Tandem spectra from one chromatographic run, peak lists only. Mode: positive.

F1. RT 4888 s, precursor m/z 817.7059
mz,intensity
183.9548,100
799.7323,38
184.9851,27
758.7226,7
186.0365,5
800.6019,5
686.6471,3

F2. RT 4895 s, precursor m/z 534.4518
mz,intensity
516.5761,100
517.5093,79
474.4499,33
499.4887,23
391.1227,20
475.4084,17
476.3813,16
526.3847,15
472.9093,14
311.3250,14
378.3341,12
498.4606,12
369.7024,12
440.8640,10
282.2986,10
504.0902,10
447.4265,10
402.3688,10
477.2992,9
439.3318,9
428.4199,9
423.2700,9

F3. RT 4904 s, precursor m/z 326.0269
mz,intensity
266.0136,100
267.0078,46
308.3246,37
284.1269,10
307.2722,9
268.1929,7
290.1738,6
291.2650,5
135.1022,5
265.1523,4
309.2991,4
182.9795,4
211.1126,4
177.8507,4
239.1167,4
270.2196,3
260.2795,3
280.3162,3
193.2289,3
294.2827,3
180.0624,3

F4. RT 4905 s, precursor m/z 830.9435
mz,intensity
830.9414,100
184.0735,12
185.0768,1

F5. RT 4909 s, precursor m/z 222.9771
mz,intensity
205.2334,100
182.0768,53
165.0285,26
177.0728,17
207.2076,14
187.1142,14
139.1101,14
147.0529,13
163.1060,11
121.0802,9
204.1890,7
163.9016,7
179.2204,7
95.0031,6
149.1662,6
181.0649,5
179.9008,5
135.0250,5
195.1125,5
112.9666,3
209.0255,3

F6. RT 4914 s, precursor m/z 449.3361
mz,intensity
431.3705,100
290.1426,75
391.2711,64
291.1629,56
141.0583,52
309.3403,34
142.1455,29
308.3192,24
85.0425,22
289.1648,21
99.0190,21
389.1456,20
405.3522,19
403.3982,19
432.2917,16
413.4262,15
151.0514,12
407.7191,12
86.0545,10
143.1230,10
100.0939,9
392.1675,9

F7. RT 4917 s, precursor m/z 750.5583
mz,intensity
626.8076,100
390.2551,67
184.0346,63
732.7938,51
690.6528,31
364.3373,26
687.5171,16
185.0827,16
688.8729,16
663.6830,15
609.6166,15
627.8126,14
392.3411,13
420.1959,13
387.4535,13
674.5971,12
365.2241,11
414.2921,11
652.8229,11
619.5223,10
707.7646,10
361.4301,10

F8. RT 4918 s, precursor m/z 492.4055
mz,intensity
447.4810,100
474.4031,94
475.2944,50
434.3965,41
432.4413,30
433.3757,17
457.4540,14
450.7852,12
269.1431,9
407.0815,8
273.6955,8
407.9899,7
456.4678,7
462.5490,7
331.1199,6
414.4265,6
307.2574,6
427.4246,6
351.3339,5
191.1881,5
380.3999,5
458.3444,4

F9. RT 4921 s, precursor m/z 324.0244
mz,intensity
264.9873,100
264.0032,38
222.9769,27

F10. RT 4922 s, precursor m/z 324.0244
mz,intensity
306.1852,100
264.9890,70
264.1095,69
305.2868,58
266.0575,33
307.0236,20
296.2882,15
178.9898,14
282.0584,14
179.9777,12
281.2404,12
246.1850,11
212.1540,9
238.1919,8
277.2240,8
288.2464,7
184.1316,7
252.2750,6
152.0377,6
279.2581,6
214.1582,5
210.1640,5

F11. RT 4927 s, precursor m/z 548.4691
mz,intensity
475.5738,100
531.4287,90
540.1997,78
530.5194,69
489.3113,68
474.8341,29
490.5105,22
464.4141,21
487.9428,20
305.2438,18
532.3442,13
418.3436,13
472.5580,12
417.4425,11
415.4450,10
473.4898,10
419.4649,9
459.4043,8
506.3568,8
503.4362,8
512.5364,8
491.4252,7

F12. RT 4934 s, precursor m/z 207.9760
mz,intensity
207.9762,100
166.0859,3
190.1599,2
190.1225,2
148.1120,1
125.0716,1
98.0971,1
150.0100,1
149.0976,1
136.1129,1
143.0127,1

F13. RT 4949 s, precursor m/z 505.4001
mz,intensity
487.4718,100
445.2801,40
447.3889,39
488.4563,29
459.4219,25
497.1423,20
475.5641,15
455.4049,13
289.1416,12
443.4194,11
420.2452,11
462.0244,10
469.3530,8
442.3955,7
278.1768,7
231.1260,7
326.3356,6
446.2809,6
227.1323,6
393.2297,6
417.2192,6
419.4682,6

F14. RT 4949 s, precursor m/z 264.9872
mz,intensity
222.9770,100
264.9869,68
223.9782,67
224.9790,27
221.9930,9
207.0032,4
247.9722,3

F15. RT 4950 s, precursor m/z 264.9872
mz,intensity
247.1527,100
133.0924,73
132.0741,51
205.1210,28
134.1361,18
181.1004,16
207.2218,15
223.1495,11
229.2537,10
237.2586,8
123.0833,8
187.1286,8
177.0579,7
221.1522,7
147.1891,6
206.0415,6
169.1503,5
151.1772,5
248.1782,4
219.1920,3

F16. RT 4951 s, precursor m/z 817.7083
mz,intensity
184.0387,100
799.8431,30
185.0912,23
186.0907,6
758.7413,5
800.7396,4
757.8416,4
756.0983,3

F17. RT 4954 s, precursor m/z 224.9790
mz,intensity
178.9732,100
207.0537,54
183.1856,25
208.0756,19
184.0060,17
165.0131,15
197.2005,11
151.0913,8
111.1440,6
155.1132,5
113.0795,5
123.0335,4
180.2041,4
147.1847,3

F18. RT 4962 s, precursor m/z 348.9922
mz,intensity
288.9828,100
306.8864,53
264.0174,51
302.9501,46
208.2498,45
109.0678,39

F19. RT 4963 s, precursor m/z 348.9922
mz,intensity
331.3564,100
289.2650,34
195.2006,18
291.1282,15
327.2584,13
306.1852,12
247.1881,11
313.3879,11
307.1778,11
192.9176,10
267.1396,10
113.1153,8
303.2676,7
261.2386,7
166.9986,6
86.0667,6
149.0023,6
265.2715,6
211.1877,5
177.1122,5
285.3454,4
89.0960,4

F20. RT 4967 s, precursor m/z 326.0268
mz,intensity
266.0506,100
267.0033,51
308.2843,49
307.2422,24
268.0640,13
309.2337,12
280.0424,12
265.1595,12
222.9739,9
253.2590,8
241.1581,7
139.1412,6
251.1632,4
284.9716,4
291.2419,4
97.0607,4
178.1942,4
237.0302,4
224.1810,4
269.1579,4
283.1363,4
242.0102,4

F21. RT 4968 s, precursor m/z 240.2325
mz,intensity
181.9521,100
181.0359,99
180.0608,54
223.2050,26
99.9841,13
198.2488,10
179.0681,7
212.1859,6
154.1331,5
173.0734,4
195.1893,4
69.0450,4

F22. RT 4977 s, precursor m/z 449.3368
mz,intensity
431.4246,100
389.2433,54
290.1470,54
291.2009,46
141.0938,31
391.2256,31
142.1532,27
308.2755,22
309.2324,21
289.3093,19
432.3877,15
413.3514,13
407.3208,10
363.9926,8
390.2833,8
99.1243,7
403.3024,7
414.1295,7
405.1781,6
253.1040,6
361.3664,6
307.2832,5

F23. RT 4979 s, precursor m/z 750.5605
mz,intensity
184.0733,100
390.4076,92
732.7090,88
364.3244,73
733.6059,64
626.8344,53
507.5430,45
387.7021,34
627.5780,33
609.6881,31
382.4281,25
392.3481,24
588.6107,23
663.6009,20
665.4203,20
595.6016,15
591.7116,15
692.3317,14
690.7101,13
313.3745,12
636.6280,12
644.5753,12

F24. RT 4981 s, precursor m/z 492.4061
mz,intensity
447.3763,100
474.4153,88
475.4874,47
434.3047,25
432.3993,23
270.2435,22
407.3265,16
456.3384,13
448.4113,13
483.4383,12
455.4529,11
449.4760,11
460.1081,10
164.0013,9
451.3854,9
435.3003,8
254.2529,8
450.4072,8
433.3262,8
290.1255,8
315.2836,7
437.4021,7

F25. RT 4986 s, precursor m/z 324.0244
mz,intensity
264.0042,100
264.9702,86
306.2719,77
307.1542,40
305.2667,26
179.1042,19
238.1003,11
280.0842,10
282.3213,9
249.1647,9
181.0009,8
180.0223,7
287.2001,7
266.1019,7
289.2252,7
222.1186,7
268.1754,7
296.2555,6
279.2892,6
151.1010,5
308.2306,5
287.9684,5

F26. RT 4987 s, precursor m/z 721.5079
mz,intensity
703.5599,100
184.0417,51
704.7137,31
417.0432,27
661.6326,25
539.6157,21
636.4254,20
684.7936,18
597.6614,17
663.3489,17
577.5795,16
705.6563,15
662.6206,14
685.6625,14
531.4674,14
595.4491,13
660.9476,13
559.7696,13
648.7174,13
519.6345,12
443.3858,12
642.8824,11

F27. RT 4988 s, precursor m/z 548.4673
mz,intensity
475.5211,100
531.4781,67
530.5637,64
490.3022,38
540.2433,35
474.9007,31
489.3694,25
488.7267,22
305.1656,20
513.3786,15
463.1336,12
419.4773,11
503.5406,9
250.2290,9
313.3718,9
473.5370,8
502.4204,8
461.5336,7
306.1536,7
289.9590,7
507.4179,7
532.5342,7

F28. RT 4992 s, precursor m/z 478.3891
mz,intensity
460.5077,100
461.4985,42
420.2074,31
419.2294,23
418.3187,22
442.4202,17
439.2782,13
450.2555,10
448.0641,10
421.2049,10
432.2659,9
436.3259,9
391.1516,7
396.0035,6
407.4909,6
392.7723,6
125.1241,5
138.1416,5
211.1740,5
233.1382,5
147.1199,4
349.2817,4

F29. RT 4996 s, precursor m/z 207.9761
mz,intensity
207.9764,100
190.1588,3
166.0869,2
190.1224,2
166.1594,1
151.1236,1
148.1129,1
152.1428,1
119.8912,1
102.9884,1
98.9569,1

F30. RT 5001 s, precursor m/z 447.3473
mz,intensity
289.1064,100
141.0645,78
307.2576,33
85.0692,21
99.0708,16
148.9898,7
429.3733,4
287.7221,3

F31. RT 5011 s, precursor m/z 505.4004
mz,intensity
487.4772,100
488.5044,27
445.1254,22
419.9502,17
447.2955,16
497.2581,16
469.4007,15
417.2790,13
446.2975,13
423.1676,10
405.3755,10
230.0810,10
496.1391,9
443.4068,8
389.2471,7
473.3282,7
489.4373,6
281.1296,6
311.1701,6
371.2572,6
399.1898,6
433.3791,6

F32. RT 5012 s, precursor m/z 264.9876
mz,intensity
222.9769,100
264.9869,72
223.9781,67
224.9789,30
221.9928,9

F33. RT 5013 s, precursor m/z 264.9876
mz,intensity
133.0450,100
132.0836,85
247.2868,80
134.1090,25
207.1531,25
229.1665,18
219.1591,13
151.1754,12
205.1701,12
223.1264,11
221.2642,10
235.2949,10
123.1461,10
191.1612,10
177.1526,9
204.1712,9
181.0260,8
246.1974,8
111.0783,8
237.2741,8
222.2124,7
223.9482,6

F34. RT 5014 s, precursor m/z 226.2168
mz,intensity
166.0180,100
208.1872,98
167.1984,39
181.0044,24
184.2342,24
72.0547,22
141.1443,19
122.0867,13
180.0582,12
209.2031,11
185.0185,11
190.2151,9
186.0131,8
182.1056,6
155.1238,6
136.1806,5
121.1163,5
168.0946,5
99.0975,5
155.9846,5
153.0207,4
154.0897,4

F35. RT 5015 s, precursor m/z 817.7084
mz,intensity
184.0051,100
799.8801,22
185.0101,21
186.0518,10
757.7824,6
759.8752,4

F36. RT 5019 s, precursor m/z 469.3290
mz,intensity
329.2018,100
452.3904,73
451.3506,63
409.3410,43
439.4890,18
410.2899,17
450.3468,17
460.2640,16
411.2665,15
430.4680,14
433.4182,10
461.2543,8
412.5083,8
183.0773,7
339.1488,7
330.2979,7
213.0756,7
427.3702,7
237.1208,5
384.1645,5
428.3151,5
287.0367,4

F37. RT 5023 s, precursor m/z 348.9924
mz,intensity
330.2422,100
195.2210,94
289.1907,85
306.1374,73
250.1928,72
191.1821,70
265.2006,61
332.3386,59
233.2655,58
243.2519,56
291.2982,54
155.1277,45
178.1017,38
305.0104,31
165.1619,30
247.3027,29
171.1680,29
167.1447,29
241.2090,28
245.1383,25
135.1769,24
267.1282,23

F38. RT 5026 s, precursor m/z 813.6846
mz,intensity
183.9599,100
795.8148,34
754.7209,18
796.7136,13
755.7012,6
753.7027,6
728.4627,5
559.5125,4
756.7591,4

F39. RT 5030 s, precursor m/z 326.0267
mz,intensity
265.9883,100
267.0665,40
308.2796,38
284.2572,15
307.2451,15
265.1912,11
309.2553,8
268.1482,8
280.2405,5
270.2216,5
290.3544,5
281.2255,4
210.1581,3

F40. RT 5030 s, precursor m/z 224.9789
mz,intensity
224.9790,100
166.9574,10
179.0270,4
138.0004,3
162.0007,2
183.1131,2
164.9223,1
196.9660,1
207.9769,1
197.0380,1
105.0332,1
166.9790,1

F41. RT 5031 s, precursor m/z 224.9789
mz,intensity
179.0541,100
207.0993,67
184.0162,38
165.0308,30
189.2152,19
183.0899,19
161.0948,14
137.1727,12
208.1479,12
169.1609,11
167.1180,10
151.1606,10
115.1341,9
206.1187,8
197.0129,7
111.0413,6
123.0399,5
180.1719,5
124.0013,5
213.0136,4
168.1547,4
109.0407,4

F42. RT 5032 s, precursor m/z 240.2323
mz,intensity
181.0554,100
181.9572,63
180.1045,43
223.0905,17
198.0310,14
222.2204,13
86.1099,11
199.1568,7
136.1000,7
196.1100,6
179.1105,5
194.2337,5
154.1970,4
137.0457,4
221.1837,4
170.1473,3

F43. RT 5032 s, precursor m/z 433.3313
mz,intensity
98.9839,100
149.0233,48
210.9505,14
208.9530,9
365.9111,4
246.0244,4
330.3431,4
186.9972,3
264.8405,3
284.8201,3

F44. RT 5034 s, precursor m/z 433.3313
mz,intensity
289.1349,100
275.1295,95
320.9749,81
415.4243,72
322.9202,69
141.0897,66
416.3482,54
127.0047,49
375.2216,29
85.0713,26
307.2334,22
293.2256,21
373.2119,20
99.0532,19
149.0132,14
348.0458,13
417.1364,11
374.2001,9
424.9146,9
211.0248,8
277.2784,8
359.1932,8

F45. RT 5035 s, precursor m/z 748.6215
mz,intensity
184.0425,100
730.7985,13
364.4011,10
731.8113,7
690.3925,5
607.6192,5
385.3655,4

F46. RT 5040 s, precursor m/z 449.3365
mz,intensity
431.3914,100
291.2377,58
141.0960,53
290.1682,52
142.1155,47
391.2686,40
309.3061,38
389.2905,25
308.3543,23
289.1601,20
432.2443,16
390.2604,14
361.3735,12
347.4072,12
149.0708,11
405.8476,10
404.7032,9
279.7343,9
99.1087,8
322.2631,8
151.1276,7
368.3313,7

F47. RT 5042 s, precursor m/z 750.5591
mz,intensity
183.9757,100
626.7402,94
732.7860,62
361.3622,39
715.4500,35
690.7455,34
390.3470,32
185.1394,30
609.9866,28
387.2347,25
692.1069,24
364.2623,22
693.2332,22
663.4653,20
591.4526,20
665.1263,17
627.6378,16
186.0324,16
628.3708,16
406.3129,14
393.2364,13
708.5055,13

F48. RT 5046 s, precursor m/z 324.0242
mz,intensity
264.9874,100
264.0033,42
222.9769,28

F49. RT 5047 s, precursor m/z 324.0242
mz,intensity
264.1432,100
306.3058,97
265.0711,49
305.3020,38
307.1617,26
266.0889,23
250.2070,17
180.1154,12
179.0491,11
235.1907,10
279.1542,9
210.0870,7
151.0135,7
263.1557,7
277.3305,7
181.1488,6
261.1420,6
208.1938,6
268.1378,5
141.9956,5
173.0896,5
288.2900,4

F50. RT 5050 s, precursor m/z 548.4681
mz,intensity
530.4169,100
475.4092,92
531.4532,85
488.2819,42
490.2903,31
489.3041,31
539.8992,24
305.2129,21
512.3643,15
540.6446,14
463.3524,14
518.4130,12
502.9027,11
491.3741,11
418.3553,11
476.4468,10
362.2327,9
471.3454,9
513.5229,9
432.7029,8
532.3601,8
485.8575,7

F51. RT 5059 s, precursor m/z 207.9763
mz,intensity
207.9762,100
166.0863,3
190.1225,2
190.1602,2
125.0711,1
140.9379,1

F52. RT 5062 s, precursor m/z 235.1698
mz,intensity
118.0550,100
217.1263,17
193.0416,15
179.1270,3

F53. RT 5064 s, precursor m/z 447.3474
mz,intensity
289.0874,100
141.0387,81
307.1404,38
85.0193,23
99.0054,16
148.9447,8
429.3232,5
431.1477,4

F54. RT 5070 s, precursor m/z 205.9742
mz,intensity
205.9742,100
185.9189,2
117.9991,2

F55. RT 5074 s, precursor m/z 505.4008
mz,intensity
487.4879,100
445.1666,36
488.4530,25
447.3280,23
496.9110,18
239.2241,9
363.1562,8
498.8877,8
459.6598,8
405.3623,7
419.2007,6
319.2520,6
461.4016,6
419.9654,5
442.2484,5
443.3748,5
165.0518,5
431.6750,5
295.2458,4
417.3967,4
294.1917,4
489.1075,4

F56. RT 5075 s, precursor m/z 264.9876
mz,intensity
222.9771,100
264.9871,68
223.9783,68
224.9791,28
221.9931,8

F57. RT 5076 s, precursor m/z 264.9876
mz,intensity
247.2703,100
133.0628,63
132.0680,47
181.0507,21
205.1373,17
246.2659,15
207.1487,15
223.1796,13
209.1260,12
123.0627,12
134.1331,11
166.9486,10
191.1285,10
165.1096,8
222.2206,6
150.1254,5
248.2251,5
99.0036,5
228.0801,4
151.9813,4
221.1648,4
219.1931,4

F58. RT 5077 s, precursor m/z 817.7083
mz,intensity
183.9805,100
799.8105,32
184.9934,28
800.7314,14
186.0507,7
758.8241,6
759.7355,4

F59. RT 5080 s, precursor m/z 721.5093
mz,intensity
703.5381,100
184.1035,64
704.6571,40
661.6052,36
663.4608,27
597.7294,26
712.8429,18
679.0098,16
585.7245,13
685.0251,12
595.6954,12
647.6433,11
705.6618,11
421.3511,11
636.3519,11
677.6439,10
338.3423,9
351.2763,9
485.3034,9
531.4483,9
261.1772,9
667.8234,9

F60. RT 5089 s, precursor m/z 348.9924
mz,intensity
331.2127,100
332.1690,36
243.2563,20
330.2936,19
133.1018,19
307.2016,18
289.1369,15
236.2737,14
290.1204,13
265.0968,12
94.9522,11
291.0360,11
195.0914,10
246.2682,10
304.9147,9
78.9906,9
287.3036,9
347.2688,8
255.1951,8
288.1439,8
325.9583,7
320.2660,7

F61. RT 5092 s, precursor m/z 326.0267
mz,intensity
265.9461,100
267.0804,42
308.2344,28
283.8073,21
307.3260,20
309.3253,19
268.0608,7
318.2110,6
139.0613,4
253.2276,4
165.1985,4
192.9979,4
183.1609,4
251.1541,4
179.0748,3

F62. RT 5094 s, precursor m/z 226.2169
mz,intensity
208.0890,100
166.0979,93
86.0955,29
181.0437,25
209.0895,23
167.1059,23
180.0914,18
98.9920,13
185.0523,13
141.1778,12
198.1919,9
152.1216,9
184.0603,8
138.1070,8
191.2182,7
155.1626,6
182.1950,6
156.0906,6
139.1514,6
168.0746,5
204.1046,4
194.0847,4

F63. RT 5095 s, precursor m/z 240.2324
mz,intensity
181.0194,100
181.9677,97
222.1639,35
180.0557,25
223.2295,21
198.0542,19
205.1682,13
179.1304,13
164.1448,11
72.0909,10
212.0829,10
183.1211,10
139.0488,9
194.0785,8
195.1825,7
169.1805,7
199.0111,7
184.0857,6
196.1909,5
155.1954,4
148.9647,4
122.9238,3

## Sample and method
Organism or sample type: Homo sapiens
Instrument: LTQ Orbitrap Velos
Treatment: icMERS-CoV infection
Method: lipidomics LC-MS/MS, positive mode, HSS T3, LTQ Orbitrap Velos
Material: primary lung fibroblasts
Time: 36 h
Study: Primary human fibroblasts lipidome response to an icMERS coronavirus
